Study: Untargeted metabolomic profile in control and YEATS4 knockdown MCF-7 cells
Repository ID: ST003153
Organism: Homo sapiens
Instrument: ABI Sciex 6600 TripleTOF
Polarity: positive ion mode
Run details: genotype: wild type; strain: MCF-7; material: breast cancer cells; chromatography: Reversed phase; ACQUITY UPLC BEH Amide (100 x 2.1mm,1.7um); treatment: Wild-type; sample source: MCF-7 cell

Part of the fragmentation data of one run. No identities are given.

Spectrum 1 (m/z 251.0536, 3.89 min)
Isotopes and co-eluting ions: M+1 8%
(56.051,30%),(56.968,10%),(59.046,10%),(70.068,10%),(83.980,10%),(98.976,83%),(101.010,10%),(102.965,10%),(104.055,20%),(105.954,10%),(112.991,20%),(128.993,20%),(131.010,10%),(150.096,10%),(154.088,9%),(154.874,9%),(155.007,10%),(159.206,9%),(160.965,10%),(163.101,9%),(164.143,9%),(165.106,9%),(167.037,9%),(167.881,9%),(172.180,9%),(173.841,9%),(174.112,9%),(174.845,9%),(177.060,9%),(178.086,9%),(187.029,10%),(191.025,20%),(195.957,10%),(196.977,20%),(205.180,20%),(223.985,100%)

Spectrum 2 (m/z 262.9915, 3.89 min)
(53.950,21%),(54.063,21%),(61.961,21%),(70.065,25%),(98.980,100%),(101.011,25%),(104.994,100%),(112.928,25%),(115.018,25%),(120.087,50%),(134.850,25%),(136.126,25%),(141.086,25%),(142.014,25%),(143.022,25%),(144.048,25%),(149.086,25%),(153.055,25%),(154.933,25%),(159.941,25%),(174.914,25%),(176.912,25%),(192.062,25%),(193.142,21%),(195.035,21%),(196.922,25%),(197.910,25%),(198.971,21%),(199.107,21%),(199.959,21%),(203.093,21%),(216.839,25%),(219.122,25%),(232.081,50%),(245.026,25%),(257.042,25%)

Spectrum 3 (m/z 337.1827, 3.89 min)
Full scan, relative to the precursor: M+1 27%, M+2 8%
(59.060,8%),(66.914,4%),(78.980,4%),(81.044,4%),(87.090,4%),(99.063,4%),(112.022,4%),(113.104,8%),(122.076,57%),(135.021,4%),(147.859,4%),(147.971,4%),(154.089,8%),(167.080,8%),(178.911,4%),(182.086,8%),(197.953,4%),(198.099,100%),(214.254,3%),(214.921,4%),(216.111,74%),(218.025,3%),(219.130,3%),(221.096,3%),(221.228,3%),(221.751,3%),(233.776,4%),(234.746,3%),(235.170,3%),(236.960,3%),(245.279,4%),(263.102,4%),(292.900,4%),(295.979,4%),(296.083,4%),(296.187,4%)

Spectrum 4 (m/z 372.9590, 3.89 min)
(56.966,16%),(71.075,16%),(78.905,16%),(86.101,16%),(98.975,31%),(118.130,16%),(130.135,16%),(156.957,31%),(168.958,16%),(172.023,16%),(184.961,47%),(196.152,16%),(198.981,16%),(199.985,31%),(200.968,31%),(202.967,16%),(214.157,16%),(214.960,47%),(218.962,47%),(230.959,16%),(240.988,16%),(256.081,16%),(256.970,100%),(266.951,16%),(270.924,16%),(271.116,16%),(271.984,16%),(274.989,31%),(282.113,16%),(291.209,16%),(294.987,16%),(305.779,16%),(307.297,16%),(312.937,16%),(327.182,16%),(338.217,31%)

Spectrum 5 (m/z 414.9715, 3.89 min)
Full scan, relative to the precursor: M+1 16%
(42.043,8%),(63.073,7%),(73.981,8%),(95.010,8%),(98.973,8%),(196.924,8%),(212.987,8%),(214.968,8%),(226.954,8%),(251.070,8%),(256.975,100%),(271.005,8%),(280.979,8%),(282.973,8%),(287.015,8%),(288.942,8%),(303.123,8%),(308.044,8%),(308.199,7%),(309.204,7%),(309.904,7%),(310.723,7%),(310.889,7%),(311.256,7%),(311.738,7%),(312.935,8%),(314.942,7%),(315.678,7%),(318.150,7%),(318.767,7%),(333.142,8%),(339.156,8%),(343.021,8%),(352.962,8%),(354.950,8%),(379.248,8%)

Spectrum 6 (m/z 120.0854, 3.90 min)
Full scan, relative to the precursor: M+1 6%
(51.026,7%),(53.042,5%),(65.040,5%),(77.041,100%),(80.052,1%),(81.036,1%),(91.058,38%),(93.074,6%),(102.050,6%),(103.058,87%),(105.048,4%),(118.071,3%),(120.084,10%)

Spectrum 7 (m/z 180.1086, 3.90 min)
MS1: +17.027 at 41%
(45.034,16%),(50.017,8%),(51.025,8%),(53.039,16%),(55.059,8%),(56.966,50%),(58.039,8%),(65.042,16%),(69.035,16%),(77.041,80%),(81.031,8%),(85.015,8%),(91.060,82%),(93.073,16%),(97.996,8%),(102.050,16%),(103.055,90%),(105.051,16%),(106.067,16%),(108.051,8%),(118.069,8%),(120.083,40%),(121.092,24%),(122.101,8%),(128.094,8%),(129.867,7%),(129.971,7%),(133.903,7%),(134.102,16%),(135.106,80%),(137.112,8%),(137.866,8%),(139.130,8%),(152.081,8%),(162.092,16%),(180.110,100%)

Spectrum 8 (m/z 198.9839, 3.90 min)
(54.992,8%),(56.967,16%),(57.935,16%),(62.974,8%),(67.999,8%),(69.036,8%),(70.074,8%),(71.954,16%),(74.092,8%),(81.072,8%),(82.999,16%),(97.002,8%),(98.977,100%),(99.984,16%),(104.886,8%),(112.927,16%),(116.975,16%),(126.977,31%),(128.916,8%),(130.936,8%),(134.964,8%),(142.011,7%),(143.007,7%),(144.960,23%),(147.926,7%),(148.165,7%),(148.887,7%),(149.013,7%),(150.958,7%),(151.065,7%),(152.097,7%),(153.074,8%),(154.049,8%),(157.978,16%),(172.957,8%),(180.104,23%)

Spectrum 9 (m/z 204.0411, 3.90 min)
(40.969,9%),(46.067,9%),(55.978,9%),(56.967,46%),(58.980,9%),(62.929,9%),(65.965,46%),(67.984,100%),(71.051,18%),(71.953,18%),(72.968,9%),(75.937,9%),(79.981,28%),(81.999,18%),(84.047,9%),(95.085,9%),(96.049,18%),(97.035,9%),(98.963,9%),(102.968,46%),(103.956,9%),(109.030,9%),(112.003,9%),(113.063,9%),(116.986,9%),(119.076,18%),(120.083,9%),(130.067,9%),(131.024,9%),(131.962,18%),(138.059,9%),(144.980,18%),(159.018,18%),(176.044,18%),(186.027,28%),(190.024,37%)

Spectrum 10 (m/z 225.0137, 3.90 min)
(56.964,51%),(60.048,8%),(66.983,8%),(67.982,16%),(70.065,16%),(83.000,100%),(83.976,8%),(84.079,8%),(84.998,8%),(86.976,41%),(96.085,41%),(101.010,98%),(101.951,33%),(102.968,8%),(105.036,16%),(110.074,16%),(111.005,62%),(112.013,8%),(119.024,8%),(120.086,8%),(122.096,8%),(124.026,81%),(131.972,8%),(134.100,8%),(139.012,8%),(140.140,8%),(142.041,16%),(143.007,25%),(147.016,8%),(159.013,8%),(179.100,8%),(182.111,16%),(186.029,8%),(190.032,8%),(207.161,16%),(208.192,8%)

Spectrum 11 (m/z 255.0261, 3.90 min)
(60.905,3%),(82.012,3%),(83.086,3%),(89.038,3%),(98.977,100%),(101.048,3%),(113.009,7%),(116.992,3%),(121.093,3%),(126.044,7%),(135.007,3%),(136.029,3%),(149.926,3%),(150.070,3%),(150.976,3%),(152.933,3%),(153.072,3%),(154.928,3%),(156.881,3%),(157.988,3%),(161.000,3%),(166.871,3%),(167.095,3%),(167.815,3%),(167.973,3%),(168.167,3%),(171.035,3%),(172.946,3%),(173.073,3%),(174.027,3%),(178.039,3%),(178.210,3%),(179.837,3%),(186.031,3%),(187.023,3%),(204.042,3%)

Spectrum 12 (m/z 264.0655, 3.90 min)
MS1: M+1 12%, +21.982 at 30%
(56.966,32%),(65.967,6%),(67.981,100%),(71.953,5%),(72.962,6%),(79.983,2%),(81.999,10%),(83.977,11%),(98.980,40%),(102.972,2%),(120.087,1%),(120.981,1%),(130.064,2%),(131.016,1%),(133.001,4%),(144.017,1%),(145.004,5%),(147.016,41%),(147.988,1%),(149.000,2%),(150.007,5%),(158.031,6%),(159.018,5%),(160.048,21%),(160.998,10%),(165.028,4%),(172.016,7%),(173.016,2%),(174.031,10%),(176.044,39%),(186.029,41%),(190.022,47%),(204.040,63%),(205.015,2%),(208.030,2%),(222.044,4%)

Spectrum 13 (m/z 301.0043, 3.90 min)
(56.967,33%),(67.981,100%),(81.998,67%),(83.972,33%),(85.028,33%),(98.983,100%),(121.913,33%),(130.944,33%),(144.996,67%),(147.023,67%),(154.931,33%),(160.990,67%),(165.023,33%),(171.979,33%),(173.083,33%),(174.027,33%),(176.046,67%),(178.007,33%),(182.992,33%),(186.029,67%),(187.989,33%),(190.026,67%),(203.131,29%),(204.038,100%),(205.012,33%),(206.769,29%),(208.032,33%),(209.114,29%),(210.971,67%),(211.903,29%),(214.110,29%),(214.966,100%),(218.910,33%),(241.008,33%),(259.982,33%),(284.059,33%)

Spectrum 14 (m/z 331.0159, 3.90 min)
(67.915,11%),(80.976,11%),(98.987,45%),(103.052,11%),(120.083,100%),(131.058,22%),(166.086,34%),(188.059,11%),(189.070,11%),(198.986,22%),(199.969,11%),(212.976,11%),(226.954,10%),(229.860,10%),(229.966,10%),(230.103,10%),(231.878,10%),(234.998,10%),(235.211,10%),(236.139,10%),(236.242,11%),(236.858,10%),(240.981,11%),(243.052,11%),(245.041,11%),(246.970,10%),(248.314,10%),(250.005,10%),(250.865,10%),(251.777,10%),(252.212,10%),(253.038,10%),(257.768,11%),(268.957,11%),(270.998,11%),(314.020,11%)

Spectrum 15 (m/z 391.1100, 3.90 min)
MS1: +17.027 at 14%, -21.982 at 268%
(71.085,5%),(96.895,2%),(98.976,2%),(113.107,2%),(120.080,7%),(129.076,2%),(133.957,2%),(149.027,36%),(166.092,7%),(167.037,7%),(181.916,2%),(196.051,2%),(198.986,5%),(204.044,2%),(205.037,2%),(226.019,5%),(244.032,20%),(250.825,2%),(252.301,2%),(253.038,5%),(257.716,2%),(262.030,5%),(270.092,2%),(270.986,2%),(299.046,5%),(300.055,12%),(301.030,2%),(301.989,2%),(304.032,5%),(314.072,2%),(331.011,2%),(332.045,7%),(350.037,5%),(361.012,2%),(373.110,2%),(391.113,100%)

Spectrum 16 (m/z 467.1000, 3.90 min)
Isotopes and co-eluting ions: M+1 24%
(42.983,9%),(56.928,9%),(110.848,9%),(112.891,9%),(120.078,9%),(132.837,9%),(136.054,9%),(149.029,17%),(151.034,17%),(157.854,9%),(163.808,9%),(174.062,9%),(181.946,9%),(188.086,9%),(244.023,9%),(244.867,9%),(253.823,9%),(256.824,9%),(257.955,9%),(259.993,9%),(280.044,9%),(284.974,9%),(285.926,9%),(300.058,9%),(302.033,17%),(306.676,9%),(320.025,43%),(343.112,9%),(346.049,9%),(347.043,9%),(348.007,9%),(375.037,43%),(376.039,100%),(388.741,9%),(391.113,26%),(399.077,9%)

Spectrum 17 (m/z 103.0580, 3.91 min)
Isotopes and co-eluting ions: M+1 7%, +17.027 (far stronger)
(50.018,5%),(51.025,36%),(53.040,5%),(77.041,100%),(103.059,6%)

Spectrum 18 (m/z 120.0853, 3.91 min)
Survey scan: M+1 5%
(42.034,2%),(51.024,4%),(53.039,8%),(65.040,3%),(77.041,100%),(80.052,1%),(91.056,26%),(93.072,3%),(102.050,5%),(103.057,77%),(105.046,4%),(118.069,2%),(120.083,7%)

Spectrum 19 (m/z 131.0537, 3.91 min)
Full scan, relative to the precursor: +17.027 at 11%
(40.028,1%),(40.993,1%),(42.016,1%),(43.019,1%),(43.973,1%),(46.953,1%),(47.940,2%),(50.016,6%),(51.025,6%),(53.040,17%),(54.062,1%),(55.018,1%),(59.989,1%),(65.004,2%),(70.062,2%),(71.071,2%),(72.083,3%),(72.929,2%),(77.040,73%),(80.052,2%),(81.035,3%),(83.033,2%),(91.057,37%),(92.048,2%),(93.073,6%),(95.055,2%),(102.049,5%),(103.058,100%),(104.065,2%),(105.048,17%),(105.953,1%),(107.903,1%),(110.141,1%),(118.069,3%),(119.076,3%),(120.086,6%)

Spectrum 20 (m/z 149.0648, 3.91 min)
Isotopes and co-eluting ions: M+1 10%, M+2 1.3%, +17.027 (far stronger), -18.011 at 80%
(41.041,2%),(42.020,2%),(43.017,2%),(43.981,2%),(46.058,2%),(51.024,3%),(53.040,5%),(55.019,5%),(58.983,3%),(65.039,20%),(67.082,3%),(77.041,62%),(79.056,58%),(80.029,5%),(81.034,3%),(91.058,10%),(93.077,8%),(94.053,3%),(102.049,3%),(103.057,100%),(103.953,3%),(105.052,5%),(107.057,5%),(112.023,2%),(113.937,2%),(115.086,2%),(116.863,2%),(117.126,2%),(120.080,2%),(120.860,2%),(121.032,8%),(122.065,2%),(123.896,2%),(131.053,5%),(132.061,3%),(143.172,3%)

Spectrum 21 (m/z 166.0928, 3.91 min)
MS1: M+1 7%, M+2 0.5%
(77.041,10%),(79.056,8%),(91.057,7%),(93.073,12%),(103.058,83%),(107.052,2%),(120.086,100%)

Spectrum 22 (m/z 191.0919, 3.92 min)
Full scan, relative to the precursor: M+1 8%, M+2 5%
(41.039,4%),(42.034,12%),(44.983,1%),(49.009,1%),(56.051,100%),(57.034,1%),(59.063,4%),(61.011,92%),(68.050,7%),(70.054,1%),(74.063,3%),(75.031,3%),(77.005,1%),(84.047,3%),(85.033,7%),(87.028,30%),(89.045,1%),(91.062,3%),(97.078,12%),(98.065,1%),(101.072,1%),(102.056,4%),(103.055,1%),(104.055,32%),(105.039,3%),(115.057,6%),(116.062,4%),(117.076,3%),(118.068,38%),(125.074,6%),(133.035,26%),(142.068,4%),(143.078,12%),(144.085,6%),(146.069,7%),(170.065,3%)

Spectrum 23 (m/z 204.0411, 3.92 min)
(40.972,8%),(56.050,8%),(56.967,19%),(58.982,8%),(61.014,4%),(62.928,4%),(65.966,12%),(67.981,100%),(69.040,4%),(70.069,4%),(70.896,4%),(71.953,4%),(72.963,4%),(75.951,4%),(79.986,8%),(81.072,4%),(81.998,15%),(84.044,15%),(85.030,8%),(87.028,4%),(91.054,4%),(94.015,4%),(96.044,4%),(102.971,24%),(103.960,21%),(112.980,12%),(117.059,8%),(130.067,12%),(133.048,8%),(138.061,8%),(144.975,8%),(147.016,8%),(158.031,15%),(160.997,8%),(186.027,12%),(190.022,51%)

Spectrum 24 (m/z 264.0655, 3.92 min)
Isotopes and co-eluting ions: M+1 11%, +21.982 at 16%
(54.974,2%),(55.983,2%),(56.965,23%),(65.967,5%),(67.982,100%),(71.955,2%),(72.960,10%),(79.986,2%),(81.995,8%),(83.976,8%),(85.031,2%),(98.977,51%),(102.970,2%),(112.976,2%),(121.001,2%),(132.996,2%),(134.004,2%),(144.014,2%),(145.001,5%),(147.016,39%),(148.998,2%),(150.010,3%),(158.033,8%),(159.015,3%),(160.049,19%),(160.998,9%),(165.027,6%),(172.014,6%),(174.031,14%),(176.044,38%),(178.064,4%),(186.027,39%),(190.024,28%),(204.038,61%),(208.040,3%),(222.052,4%)

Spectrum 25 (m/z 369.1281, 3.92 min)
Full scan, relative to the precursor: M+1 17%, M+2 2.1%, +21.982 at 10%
(56.966,5%),(67.982,6%),(72.962,1%),(120.083,4%),(147.015,11%),(160.049,4%),(160.995,2%),(166.092,2%),(172.012,1%),(174.029,4%),(176.046,8%),(186.029,8%),(190.024,3%),(204.042,100%),(222.052,7%),(351.111,1%)

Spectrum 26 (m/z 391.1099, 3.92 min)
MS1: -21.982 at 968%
(56.964,4%),(67.981,4%),(120.084,14%),(147.016,3%),(149.025,18%),(150.008,1%),(150.191,1%),(151.965,4%),(156.016,1%),(158.064,1%),(160.998,1%),(163.014,1%),(165.030,1%),(166.101,1%),(167.037,1%),(171.022,1%),(172.006,1%),(176.046,7%),(182.024,3%),(183.026,1%),(186.029,12%),(188.078,3%),(190.022,4%),(204.040,86%),(205.012,3%),(222.054,7%),(226.019,3%),(227.016,4%),(244.037,7%),(299.043,6%),(300.055,10%),(306.047,3%),(315.007,3%),(332.037,4%),(369.130,4%),(391.113,100%)

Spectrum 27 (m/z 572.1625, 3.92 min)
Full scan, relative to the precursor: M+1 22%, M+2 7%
(166.094,1%),(300.048,1%),(388.098,1%),(391.113,2%),(407.085,1%),(425.084,1%),(434.076,1%),(452.117,1%),(480.092,1%),(481.099,2%),(572.162,100%)

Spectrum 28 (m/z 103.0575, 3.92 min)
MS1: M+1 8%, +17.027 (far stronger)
(49.008,2%),(50.018,3%),(51.025,46%),(53.042,8%),(55.020,1%),(63.025,1%),(76.034,1%),(77.041,100%),(81.038,1%),(95.056,1%),(103.059,12%)

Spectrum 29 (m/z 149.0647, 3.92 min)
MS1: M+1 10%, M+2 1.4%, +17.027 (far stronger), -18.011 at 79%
(43.024,3%),(44.010,3%),(46.902,3%),(49.011,3%),(51.024,7%),(53.038,10%),(55.008,3%),(60.050,3%),(65.039,51%),(67.031,3%),(77.040,100%),(78.052,3%),(79.058,69%),(81.038,7%),(91.057,17%),(93.074,20%),(103.057,96%),(104.048,3%),(105.052,7%),(105.881,3%),(106.060,3%),(107.051,3%),(110.134,3%),(112.093,3%),(112.839,3%),(113.982,3%),(115.148,3%),(117.147,3%),(121.027,7%),(122.060,3%),(122.865,3%),(123.075,3%),(123.910,3%),(126.888,3%),(128.900,3%),(131.053,3%)

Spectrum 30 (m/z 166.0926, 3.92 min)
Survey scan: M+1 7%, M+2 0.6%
(77.041,11%),(79.056,8%),(91.057,7%),(93.073,12%),(103.058,85%),(107.052,2%),(120.087,100%)

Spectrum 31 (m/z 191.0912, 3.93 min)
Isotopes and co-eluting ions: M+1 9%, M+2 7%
(41.026,2%),(42.034,16%),(43.021,3%),(44.052,3%),(44.982,5%),(53.035,2%),(56.049,59%),(57.034,2%),(59.062,5%),(61.012,69%),(68.057,2%),(72.083,3%),(74.024,3%),(78.984,2%),(85.033,3%),(87.028,17%),(91.056,12%),(97.082,5%),(98.064,2%),(102.055,3%),(103.054,3%),(104.055,20%),(105.038,2%),(115.056,13%),(117.070,8%),(118.069,100%),(128.059,3%),(130.071,3%),(133.035,10%),(142.069,8%),(143.076,26%),(144.085,6%),(145.085,3%),(146.064,18%),(170.069,5%),(188.078,3%)

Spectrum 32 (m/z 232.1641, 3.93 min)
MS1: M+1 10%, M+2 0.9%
(60.083,3%),(71.051,1%),(85.032,100%),(144.107,1%)

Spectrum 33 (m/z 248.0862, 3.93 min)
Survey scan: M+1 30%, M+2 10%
(57.035,1%),(60.083,4%),(82.998,3%),(85.032,100%),(111.005,2%),(120.081,3%),(144.107,2%)

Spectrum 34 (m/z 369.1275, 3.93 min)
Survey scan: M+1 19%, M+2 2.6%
(56.965,5%),(67.981,9%),(72.962,2%),(120.083,7%),(145.004,1%),(147.017,9%),(160.050,4%),(160.993,1%),(166.092,1%),(172.012,2%),(174.027,3%),(176.048,9%),(186.031,9%),(190.024,3%),(204.040,100%),(222.048,5%),(351.108,2%),(369.125,5%)

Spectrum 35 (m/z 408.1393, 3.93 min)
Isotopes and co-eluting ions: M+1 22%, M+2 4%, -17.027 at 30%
(67.981,1%),(156.020,4%),(176.044,1%),(184.013,1%),(186.025,2%),(188.074,1%),(197.049,3%),(199.062,2%),(204.040,28%),(222.057,1%),(225.047,1%),(243.054,100%),(261.064,6%),(277.061,2%),(363.120,4%),(391.122,2%)

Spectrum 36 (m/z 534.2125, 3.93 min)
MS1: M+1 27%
(89.061,1%),(120.087,2%),(166.095,8%),(167.091,1%),(184.024,1%),(186.037,2%),(188.080,1%),(204.040,15%),(216.043,1%),(222.050,3%),(243.059,16%),(261.071,2%),(351.132,2%),(352.112,1%),(363.104,1%),(367.992,1%),(369.130,100%),(391.116,1%),(408.141,3%)

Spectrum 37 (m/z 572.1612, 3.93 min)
(176.811,1%),(179.059,1%),(181.208,1%),(188.076,1%),(196.006,1%),(204.044,1%),(227.084,1%),(253.018,1%),(273.052,1%),(280.218,1%),(281.908,1%),(291.044,1%),(296.323,1%),(302.365,1%),(315.004,1%),(317.110,1%),(323.282,1%),(324.101,1%),(325.050,1%),(334.292,1%),(340.283,1%),(345.796,1%),(351.111,1%),(368.024,1%),(368.269,1%),(369.127,9%),(376.020,1%),(388.107,1%),(407.085,1%),(425.313,1%),(460.273,1%),(481.109,2%),(513.116,1%),(534.134,1%),(570.392,1%),(572.162,100%)

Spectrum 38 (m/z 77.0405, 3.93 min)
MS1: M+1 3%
(42.884,33%),(43.021,29%),(43.915,29%),(50.016,67%),(51.026,100%),(56.110,29%),(56.305,29%),(56.862,29%),(57.055,29%),(57.159,29%),(57.934,29%),(58.058,29%),(58.662,29%),(59.344,29%),(61.025,29%),(61.288,29%),(61.410,29%),(63.215,29%),(63.518,29%),(64.033,29%),(64.485,29%),(64.858,33%),(66.179,29%),(66.560,29%),(69.089,29%),(70.328,33%),(71.911,29%),(72.932,29%),(74.023,29%)

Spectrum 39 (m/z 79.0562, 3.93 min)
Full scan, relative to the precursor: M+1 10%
(41.929,13%),(42.058,13%),(42.929,13%),(44.036,13%),(46.995,13%),(47.713,15%),(48.061,13%),(49.201,15%),(50.019,15%),(51.024,62%),(52.020,15%),(53.035,13%),(53.951,13%),(54.731,15%),(54.902,13%),(57.137,13%),(57.494,13%),(57.709,13%),(58.488,13%),(58.944,13%),(59.049,13%),(59.428,13%),(59.943,13%),(60.311,13%),(60.672,13%),(60.916,13%),(61.414,13%),(62.008,13%),(62.186,13%),(62.660,15%),(62.900,13%),(63.914,13%),(64.984,15%),(65.166,13%),(77.042,100%),(79.057,31%)

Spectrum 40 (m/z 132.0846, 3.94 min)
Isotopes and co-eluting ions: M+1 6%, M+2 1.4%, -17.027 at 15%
(41.041,9%),(43.057,9%),(44.050,9%),(49.009,8%),(50.948,8%),(52.027,8%),(53.021,9%),(62.929,28%),(68.054,9%),(69.068,9%),(70.014,8%),(75.071,8%),(77.043,9%),(77.934,8%),(78.045,9%),(79.057,28%),(81.964,8%),(83.039,8%),(85.009,8%),(86.011,8%),(89.038,19%),(90.053,9%),(91.050,9%),(93.061,19%),(103.059,9%),(103.956,8%),(104.062,19%),(104.887,8%),(105.072,9%),(106.074,8%),(106.881,8%),(107.979,8%),(115.059,47%),(117.057,100%),(130.071,9%),(132.085,47%)
